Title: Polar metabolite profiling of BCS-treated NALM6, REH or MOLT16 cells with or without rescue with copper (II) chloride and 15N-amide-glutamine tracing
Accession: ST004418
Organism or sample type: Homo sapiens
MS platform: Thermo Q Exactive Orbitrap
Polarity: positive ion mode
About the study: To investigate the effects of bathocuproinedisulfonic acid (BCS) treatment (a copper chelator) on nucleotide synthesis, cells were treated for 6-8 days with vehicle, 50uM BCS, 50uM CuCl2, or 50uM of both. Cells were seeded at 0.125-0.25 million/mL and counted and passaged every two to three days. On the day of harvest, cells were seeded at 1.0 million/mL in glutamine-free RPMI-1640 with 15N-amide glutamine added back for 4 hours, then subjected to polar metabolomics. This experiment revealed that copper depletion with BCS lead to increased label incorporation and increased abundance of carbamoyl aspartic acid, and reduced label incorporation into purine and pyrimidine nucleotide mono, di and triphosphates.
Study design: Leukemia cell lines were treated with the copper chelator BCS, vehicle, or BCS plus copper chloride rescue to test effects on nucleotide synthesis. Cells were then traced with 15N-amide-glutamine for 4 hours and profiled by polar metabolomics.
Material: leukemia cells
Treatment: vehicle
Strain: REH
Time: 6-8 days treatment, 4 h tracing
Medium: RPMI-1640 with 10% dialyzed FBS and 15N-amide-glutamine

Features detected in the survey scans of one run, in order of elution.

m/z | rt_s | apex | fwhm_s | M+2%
172.072 | 510 | 1.6e5 | 15 | -
375.090 | 510 | 1.4e5 | 31 | -
224.077 | 510 | 1.4e5 | 18 | -
377.165 | 510 | 1.2e5 | 18 | -
124.082 | 513 | 8.5e5 | 28 | -
469.039 | 513 | 7.7e5 | 7 | -
139.074 | 513 | 7.4e5 | 12 | -
111.067 | 513 | 6.0e5 | 12 | -
319.045 | 513 | 3.1e5 | 9 | -
111.079 | 513 | 2.5e5 | 9 | -
126.094 | 513 | 2.4e5 | 22 | -
115.050 | 513 | 1.7e5 | 83 | -
352.086 | 513 | 1.6e5 | 15 | -
346.056 | 513 | 1.5e5 | 7 | -
406.132 | 513 | 1.4e5 | 15 | -
141.085 | 513 | 1.1e5 | 10 | -
138.086 | 513 | 8.3e4 | 9 | -
464.083 | 514 | 8.2e5 | 9 | -
206.066 | 514 | 7.1e5 | 9 | -
364.067 | 514 | 7.0e5 | 9 | -
338.049 | 514 | 7.0e5 | 15 | -
340.045 | 514 | 6.2e5 | 13 | -
369.022 | 514 | 5.3e5 | 7 | -
266.086 | 514 | 5.3e5 | 22 | -
175.072 | 514 | 5.0e5 | 15 | -
446.052 | 514 | 4.7e5 | 6 | -
719.054 | 514 | 4.7e5 | 10 | -
132.102 | 514 | 4.4e5 | 12 | -
336.052 | 514 | 4.0e5 | 13 | -
129.018 | 514 | 3.7e5 | 10 | -
184.024 | 514 | 3.4e5 | 10 | -
207.061 | 514 | 3.3e5 | 21 | -
180.051 | 514 | 3.3e5 | 9 | -
444.055 | 514 | 3.0e5 | 12 | -
499.056 | 514 | 2.9e5 | 9 | -
347.040 | 514 | 2.8e5 | 7 | -
233.026 | 514 | 2.8e5 | 7 | -
209.049 | 514 | 2.7e5 | 21 | -
188.056 | 514 | 2.7e5 | 16 | -
468.042 | 514 | 2.7e5 | 6 | -
347.057 | 514 | 2.6e5 | 13 | -
448.049 | 514 | 2.5e5 | 10 | -
707.071 | 514 | 2.5e5 | 12 | -
401.068 | 514 | 2.3e5 | 16 | -
352.067 | 514 | 2.2e5 | 9 | -
342.043 | 514 | 2.2e5 | 12 | -
177.044 | 514 | 2.0e5 | 12 | -
414.049 | 514 | 2.0e5 | 9 | -
391.052 | 514 | 1.9e5 | 9 | -
195.069 | 514 | 1.8e5 | 12 | -
285.046 | 514 | 1.6e5 | 10 | -
357.022 | 514 | 1.6e5 | 7 | -
407.081 | 514 | 1.6e5 | 18 | -
179.041 | 514 | 1.6e5 | 12 | -
721.051 | 514 | 1.6e5 | 9 | -
410.072 | 514 | 1.6e5 | 16 | -
363.071 | 514 | 1.6e5 | 7 | -
182.093 | 514 | 1.5e5 | 6 | -
139.119 | 514 | 1.4e5 | 15 | -
251.051 | 514 | 1.4e5 | 15 | -
228.050 | 514 | 1.4e5 | 19 | -
236.998 | 514 | 1.3e5 | 9 | -
103.050 | 514 | 1.1e5 | 16 | -
370.077 | 514 | 1.1e5 | 9 | -
171.088 | 514 | 1.0e5 | 7 | -
124.050 | 516 | 4.2e5 | 18 | -
124.093 | 516 | 3.5e5 | 16 | -
128.118 | 516 | 3.5e5 | 18 | -
124.096 | 516 | 1.6e5 | 16 | -
124.095 | 516 | 1.3e5 | 9 | -
120.056 | 516 | 1.2e5 | 28 | -
197.123 | 516 | 9.1e4 | 9 | -
179.112 | 516 | 9.0e4 | 12 | -
95.060 | 517 | 1.3e5 | 22 | -
100.112 | 519 | 7.9e5 | 18 | -
106.086 | 519 | 6.7e5 | 13 | -
124.073 | 519 | 4.5e5 | 5 | -
104.107 | 519 | 4.4e5 | 10 | -
117.114 | 519 | 1.7e5 | 10 | -
153.090 | 519 | 1.3e5 | 9 | -
121.064 | 519 | 1.3e5 | 12 | -
256.093 | 519 | 8.1e4 | 15 | -
99.092 | 519 | 7.5e4 | 9 | -
124.999 | 522 | 5.7e5 | 6 | -
411.120 | 522 | 2.8e5 | 12 | -
375.197 | 522 | 1.8e5 | 12 | -
174.998 | 522 | 1.7e5 | 12 | -
349.123 | 522 | 1.1e5 | 9 | -
433.330 | 522 | 1.0e5 | 10 | -
70.065 | 522 | 9.7e4 | 19 | -
367.004 | 522 | 8.7e4 | 7 | -
126.088 | 523 | 1.2e5 | 19 | -
114.055 | 525 | 7.6e5 | 9 | -
284.105 | 525 | 5.9e5 | 10 | -
322.123 | 525 | 4.3e5 | 9 | -
361.086 | 525 | 3.3e5 | 9 | -
98.984 | 525 | 3.0e5 | 6 | -
133.063 | 525 | 2.9e5 | 18 | -
197.056 | 525 | 2.8e5 | 15 | -
294.108 | 525 | 2.7e5 | 12 | -
